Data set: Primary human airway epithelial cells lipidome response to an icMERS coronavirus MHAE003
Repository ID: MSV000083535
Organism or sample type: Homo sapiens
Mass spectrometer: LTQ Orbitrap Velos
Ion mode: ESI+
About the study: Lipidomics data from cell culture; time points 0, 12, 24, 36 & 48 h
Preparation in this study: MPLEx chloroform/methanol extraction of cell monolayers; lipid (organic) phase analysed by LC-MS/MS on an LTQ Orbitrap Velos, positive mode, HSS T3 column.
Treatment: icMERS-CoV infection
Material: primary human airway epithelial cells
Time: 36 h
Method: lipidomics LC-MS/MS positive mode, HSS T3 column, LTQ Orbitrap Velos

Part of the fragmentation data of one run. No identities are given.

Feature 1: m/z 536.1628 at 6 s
149.045:478 167.055:180 221.084:103 223.063:104 225.042:37 239.094:62 281.051:570 299.061:999 326.965:29 341.017:76 344.976:209 359.028:149 415.035:444 503.105:31

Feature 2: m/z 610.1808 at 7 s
149.044:144 167.055:48 221.084:230 225.042:27 239.094:144 281.050:112 285.009:287 299.061:210 344.975:50 355.069:999 400.983:88 415.035:93 418.994:76 489.055:20

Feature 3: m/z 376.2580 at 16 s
113.113:38 123.124:29 169.144:75 177.145:24 181.050:22 183.205:26 185.156:26 199.256:25 203.234:26 246.281:62 263.272:23 270.996:40 277.195:29 293.292:126 295.262:75 297.347:39 302.300:40 313.286:305 314.121:32 317.275:35 318.267:27 329.205:22 331.257:391 332.289:24 341.123:419 358.362:364 359.146:999 360.944:31

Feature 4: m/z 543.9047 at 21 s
179.122:126 193.170:138 215.113:121 239.838:140 275.175:209 313.318:108 320.368:120 323.279:215 327.114:192 347.108:108 355.432:183 397.378:217 407.447:145 413.167:102 424.468:220 425.423:207 445.396:461 447.965:108 461.812:197 463.525:258 469.058:128 470.198:296 481.466:974 483.379:103 485.285:137 487.198:295 498.746:432 499.395:313 500.321:451 502.175:137 509.410:162 511.062:166 525.593:692 526.379:835 527.243:999 535.854:98

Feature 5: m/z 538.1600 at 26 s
98.051:29 114.028:23 149.044:718 150.043:108 151.041:194 167.055:267 169.052:66 221.084:144 223.063:152 225.057:84 234.837:25 239.094:63 281.050:488 282.051:216 283.048:598 284.790:22 299.061:953 300.062:457 301.058:999 328.970:32 343.017:90 344.974:118 345.976:76 346.973:304 359.025:70 360.026:46 361.025:167 401.002:33 408.043:26 415.034:116 416.033:132 417.034:818 505.104:85 525.915:27 527.618:26

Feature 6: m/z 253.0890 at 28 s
95.060:32 154.119:77 155.044:46 182.023:23 195.066:255 209.175:20 211.157:58 225.150:29 235.261:999 236.264:183 237.206:27 243.905:21

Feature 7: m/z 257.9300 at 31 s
113.060:104 136.929:117 137.095:109 156.050:78 184.082:84 202.140:99 241.763:85 257.932:999

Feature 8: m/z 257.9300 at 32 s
111.104:220 167.097:143 171.836:122 173.213:374 183.187:215 185.004:201 197.147:444 199.202:640 210.926:168 212.144:522 215.212:320 226.793:363 235.069:210 239.194:999 242.182:247 243.747:110

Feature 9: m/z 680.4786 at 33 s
305.337:158 379.355:140 405.381:193 487.961:141 493.464:312 495.445:669 513.301:163 540.865:140 541.686:332 563.111:193 567.115:147 581.396:330 582.265:294 583.184:538 586.739:150 589.340:284 590.935:266 593.426:214 617.327:215 618.201:154 619.986:310 620.859:267 623.645:627 624.648:494 631.601:205 636.342:447 637.288:182 638.008:223 638.889:206 644.165:155 652.283:160 662.116:755 663.049:999 663.743:570 671.767:386 676.875:188

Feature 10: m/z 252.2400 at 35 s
117.145:28 138.119:999 138.846:35 166.134:69 169.030:26 192.058:60 195.221:423 209.227:53 211.161:43 225.159:29 235.262:150

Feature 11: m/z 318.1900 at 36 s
93.908:49 99.108:73 101.112:122 111.095:44 113.069:71 135.177:67 139.114:43 157.167:271 169.095:100 169.811:85 196.136:53 207.018:80 221.129:43 223.269:63 232.057:55 234.169:135 238.257:84 243.247:86 254.769:149 258.262:309 259.197:217 266.930:47 275.130:151 283.250:89 288.282:111 289.089:128 301.263:999

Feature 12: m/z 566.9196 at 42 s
297.355:50 327.328:49 391.329:55 421.486:44 424.423:81 433.686:50 436.529:42 441.015:42 449.434:55 461.442:67 468.469:46 469.489:71 470.350:48 477.226:58 478.204:45 479.785:45 486.520:47 487.750:105 490.842:50 492.265:50 503.554:107 504.440:70 507.093:402 508.116:82 511.615:49 521.723:197 524.993:42 526.102:344 527.004:85 531.415:57 535.402:82 542.287:46 548.443:180 549.454:999 550.247:82 550.933:43

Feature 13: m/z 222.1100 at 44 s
123.047:61 130.155:193 153.184:123 162.169:400 164.207:140 165.127:280 181.210:999 188.229:101 205.158:817 210.793:76 214.089:184

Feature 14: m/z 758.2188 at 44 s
106.911:50 149.044:544 167.055:212 167.094:38 180.179:44 184.073:180 221.083:324 223.063:44 225.042:368 239.094:178 281.050:555 285.009:154 299.061:999 341.017:380 344.976:220 355.067:386 359.028:794 393.070:58 400.768:43 415.035:538 429.087:153 576.037:46 578.453:49 721.011:46

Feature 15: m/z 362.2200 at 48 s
109.011:60 116.942:86 122.129:67 157.050:107 196.825:64 235.198:61 257.314:78 277.181:71 287.288:68 288.272:114 289.289:47 299.270:342 300.082:75 302.164:417 303.088:319 304.324:74 306.049:146 313.333:60 317.364:221 320.184:172 321.260:79 327.318:246 333.079:83 334.351:66 334.992:131 343.922:312 344.919:999 345.915:135

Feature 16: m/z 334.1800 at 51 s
100.970:140 111.044:292 123.154:80 141.148:99 149.183:149 157.059:172 163.055:102 183.201:136 193.091:70 217.143:170 227.119:128 230.119:155 233.155:252 239.237:106 242.133:74 249.031:169 253.276:226 262.135:181 271.239:999 275.115:118 285.249:90 286.250:158 287.258:117 289.247:665 290.196:229 298.185:137 299.221:147 308.912:134 311.991:111 315.327:335 317.309:917

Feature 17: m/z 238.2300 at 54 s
109.088:29 113.009:110 138.133:652 139.903:115 141.155:313 152.118:34 161.212:54 165.208:26 176.140:45 181.180:371 191.217:47 196.119:226 197.181:999 198.015:26 202.073:38 205.155:41 206.925:29 215.274:73 220.148:849 222.143:81 234.102:36

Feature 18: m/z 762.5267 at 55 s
184.121:30 281.248:46 282.282:35 283.246:101 284.236:33 302.211:25 343.145:39 417.305:25 419.418:26 429.267:39 504.467:23 505.389:45 506.373:97 507.309:121 577.683:999 578.370:63 641.221:20 663.626:27 664.512:38 677.720:52 717.284:26 718.409:51 719.170:33 744.593:78 745.554:82 750.117:23

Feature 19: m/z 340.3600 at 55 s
106.911:10 125.980:6 167.812:7 175.924:8 298.718:7 322.036:11 322.308:7 324.986:18 334.841:8 340.357:999

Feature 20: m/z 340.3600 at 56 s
97.052:69 120.114:46 171.128:78 208.247:79 211.150:55 231.216:37 243.097:39 265.223:92 269.322:94 277.279:155 278.295:28 280.065:172 281.189:275 282.342:88 295.096:194 295.892:38 297.081:33 299.074:126 300.195:28 308.088:51 312.320:103 322.287:999 323.219:695 324.372:48

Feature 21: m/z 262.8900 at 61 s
132.178:23 135.138:56 137.042:39 151.171:24 164.998:152 174.930:50 190.839:65 203.236:160 204.080:31 206.239:56 214.978:28 215.992:55 219.223:56 221.127:53 222.014:97 230.271:73 232.962:28 235.246:45 236.104:61 244.297:142 245.230:999

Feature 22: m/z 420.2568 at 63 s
125.081:116 157.013:70 179.807:75 181.156:67 201.855:56 251.163:100 263.328:66 274.876:105 278.274:93 281.273:85 294.357:112 299.046:128 302.362:65 317.112:65 323.159:75 326.285:65 331.165:95 332.377:91 335.288:57 359.180:102 360.366:387 361.285:206 362.202:78 369.383:89 372.336:69 374.382:91 375.371:291 376.430:344 377.336:84 384.434:84 385.353:168 393.285:90 398.956:68 402.457:999 403.407:865 405.753:74

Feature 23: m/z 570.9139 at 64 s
249.151:225 332.654:161 339.283:146 429.352:178 431.511:442 441.347:243 444.860:154 455.143:214 460.308:516 464.523:159 472.072:181 473.303:432 474.172:251 481.203:456 485.406:162 487.137:173 488.687:145 493.228:225 495.590:198 497.179:145 499.158:233 510.681:226 513.280:165 525.573:437 526.464:669 527.218:209 528.615:154 530.009:317 535.454:400 539.481:224 541.355:148 552.387:451 553.054:999 553.674:728 554.395:549 562.900:317

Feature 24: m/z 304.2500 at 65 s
97.112:39 117.099:48 121.024:81 126.011:69 142.912:74 156.001:42 164.995:58 228.958:157 231.124:46 237.282:73 240.793:144 244.187:323 259.305:182 263.168:103 265.985:104 276.278:125 286.313:359 287.267:999

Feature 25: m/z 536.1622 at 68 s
149.045:478 167.055:172 221.084:97 223.063:102 225.042:35 239.094:57 281.051:530 299.061:999 326.965:23 341.017:72 344.976:206 359.028:158 415.036:450 503.105:33

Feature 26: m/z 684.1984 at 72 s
149.044:443 167.055:133 221.084:327 223.063:75 225.042:414 239.094:200 266.997:28 281.050:113 285.009:353 299.061:217 324.986:69 341.017:448 342.998:46 355.069:260 359.027:999 400.984:96 418.995:95 429.088:52 474.999:28

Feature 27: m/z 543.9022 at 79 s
184.974:151 233.068:137 295.317:173 319.873:171 341.117:129 351.362:129 382.377:226 397.314:217 410.722:319 415.382:197 417.214:191 423.109:129 431.698:303 441.390:321 442.343:204 457.662:124 458.705:192 462.153:351 463.391:376 465.311:132 480.706:579 481.562:258 484.193:479 485.332:318 487.718:242 497.294:192 498.953:551 499.891:605 501.123:217 508.075:323 509.600:289 522.290:124 525.596:999 526.314:796 527.259:980 534.899:261

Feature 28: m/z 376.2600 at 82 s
149.191:61 153.089:39 170.196:49 191.207:63 203.244:155 217.080:128 239.021:80 258.258:115 259.127:56 270.040:54 273.868:70 279.097:303 291.316:65 292.191:64 303.248:45 306.914:78 313.246:576 314.174:38 316.106:88 317.117:244 318.126:57 328.049:112 330.381:171 331.349:492 332.265:232 340.714:255 341.369:255 345.320:55 358.247:718 359.215:999 360.383:97

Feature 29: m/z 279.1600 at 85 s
123.120:29 137.178:22 141.152:29 149.050:248 155.195:21 181.147:33 183.104:34 205.065:999 215.188:35 219.139:82 220.217:40 244.281:21 250.111:40 260.270:31 261.246:660 262.137:33

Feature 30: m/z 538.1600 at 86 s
97.104:24 149.045:721 150.043:76 151.041:205 167.055:251 168.055:39 169.050:70 221.084:95 223.064:109 225.058:58 239.095:44 241.092:29 268.068:23 281.051:435 282.051:216 283.048:474 299.061:807 300.062:386 301.058:999 328.961:31 341.018:54 343.016:84 344.976:106 345.974:79 346.973:298 357.070:36 359.028:74 360.025:61 361.025:211 402.677:23 415.034:90 416.036:104 417.034:680 423.412:24 461.065:25 505.101:60

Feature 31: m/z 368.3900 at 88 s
97.077:72 101.985:72 109.003:68 110.000:130 136.960:61 165.125:140 185.146:137 202.764:79 207.047:145 239.231:155 241.095:94 246.226:52 256.306:175 260.239:55 263.253:51 270.271:183 280.284:49 301.318:127 305.111:118 306.260:131 308.157:72 309.127:391 310.378:338 323.375:415 324.707:357 325.357:59 326.361:167 327.347:793 330.088:55 332.289:79 338.917:94 351.367:999 352.004:367

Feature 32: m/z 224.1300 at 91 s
63.041:57 94.006:51 123.111:108 124.167:999 130.036:48 160.069:66 165.211:263 166.218:202 181.116:234 182.211:217 189.181:172 193.102:90

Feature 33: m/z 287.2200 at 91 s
106.911:28 111.021:29 124.083:24 124.999:61 128.953:78 151.865:28 177.067:999 185.117:103 203.127:104 222.970:46 224.965:88 259.740:27 283.207:27

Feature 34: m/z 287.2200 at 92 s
70.061:22 142.152:44 147.186:102 163.113:21 175.142:53 182.848:22 185.981:36 191.234:83 197.174:40 204.109:34 213.259:129 214.021:29 218.255:56 223.165:155 227.209:465 229.173:38 231.192:75 233.176:27 243.200:103 243.951:45 245.251:999 246.129:70 247.091:38 251.313:70 252.232:28 254.268:27 255.322:25 269.276:446 270.279:330 271.164:81

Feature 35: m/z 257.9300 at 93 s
100.966:55 103.884:54 129.965:57 170.798:58 192.237:72 222.211:65 239.142:77 241.140:64 257.932:999

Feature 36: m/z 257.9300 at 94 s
75.973:40 90.912:69 106.108:36 109.978:75 115.118:57 145.123:67 158.097:29 168.134:69 169.978:39 175.198:59 186.000:84 197.198:229 198.221:237 199.952:33 201.172:53 202.253:39 209.242:71 211.203:44 213.925:70 214.997:46 216.226:81 217.030:153 223.225:100 229.224:36 230.282:215 234.896:30 240.187:674 241.284:999

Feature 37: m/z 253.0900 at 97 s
139.112:83 140.163:43 141.172:32 153.196:118 154.177:67 161.064:23 175.193:29 177.138:43 195.216:156 197.214:45 207.262:99 211.124:74 212.040:22 225.238:32 235.252:999 236.298:347

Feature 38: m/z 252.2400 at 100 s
113.103:91 138.164:999 140.158:794 149.134:34 155.900:42 166.199:30 175.029:31 177.217:22 180.884:383 192.237:60 196.155:62 211.072:70 224.144:29 225.199:36

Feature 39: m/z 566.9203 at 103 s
185.148:97 249.312:58 300.300:62 325.372:72 393.172:60 394.268:53 413.312:61 420.393:50 427.127:181 434.923:92 445.377:92 446.127:74 453.376:46 464.670:79 469.193:197 481.350:83 485.400:121 493.280:70 503.492:67 504.364:130 505.181:124 507.040:274 511.599:163 519.216:46 521.616:99 522.555:277 523.223:65 524.338:47 526.020:556 530.779:100 531.426:78 535.459:46 548.859:999 549.736:496 550.530:66 556.537:51

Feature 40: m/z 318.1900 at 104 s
116.868:66 157.161:330 211.254:147 215.196:79 218.045:89 230.117:68 235.121:131 246.246:121 249.164:53 256.068:119 265.230:117 272.224:95 276.203:87 277.208:205 283.169:494 291.081:110 292.995:59 299.354:98 301.334:999 301.956:117 304.997:68
